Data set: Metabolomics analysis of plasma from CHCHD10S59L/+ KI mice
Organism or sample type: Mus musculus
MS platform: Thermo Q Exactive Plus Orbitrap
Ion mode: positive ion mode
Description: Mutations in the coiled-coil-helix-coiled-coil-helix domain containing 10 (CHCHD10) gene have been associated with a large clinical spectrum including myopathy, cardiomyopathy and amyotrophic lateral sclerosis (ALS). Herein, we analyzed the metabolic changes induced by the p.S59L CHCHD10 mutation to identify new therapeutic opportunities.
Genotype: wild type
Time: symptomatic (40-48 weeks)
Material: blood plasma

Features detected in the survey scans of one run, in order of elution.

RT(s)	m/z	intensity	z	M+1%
154	271.093	4.1e5	-	-
154	106.087	1.9e6	-	-
154	61.041	1.6e6	-	-
154	263.075	3.4e5	-	-
155	239.064	1.3e6	1	9
155	364.123	5.3e5	1	22
155	181.053	4.7e5	-	-
155	226.181	2.4e5	-	-
155	182.155	2.4e5	-	-
155	257.075	1.0e6	1	11
155	219.113	4.0e5	-	-
155	225.160	3.7e5	-	-
155	432.197	2.7e5	-	-
155	472.176	2.6e5	-	-
155	416.202	6.1e5	1	23
155	527.404	2.7e5	-	-
155	395.256	2.7e5	-	-
155	273.049	2.7e5	-	-
155	260.075	2.5e5	-	-
155	241.083	1.2e6	1	9
155	428.219	6.7e5	-	-
155	236.138	3.3e5	-	-
155	312.131	2.8e5	-	-
156	193.042	2.9e5	-	-
156	256.074	1.1e6	-	-
156	270.143	3.1e5	-	-
156	212.165	5.5e5	-	-
156	281.096	3.1e5	-	-
157	363.211	2.5e5	-	-
157	299.107	2.4e5	-	-
157	395.401	9.5e5	-	-
157	136.062	6.9e5	-	-
157	238.166	6.2e5	-	-
157	228.135	6.1e5	1	14
157	72.082	4.1e5	-	-
157	361.196	5.9e5	-	-
158	257.095	3.9e5	-	-
158	228.124	3.2e5	-	-
158	396.405	2.8e5	-	-
159	186.149	5.1e5	-	-
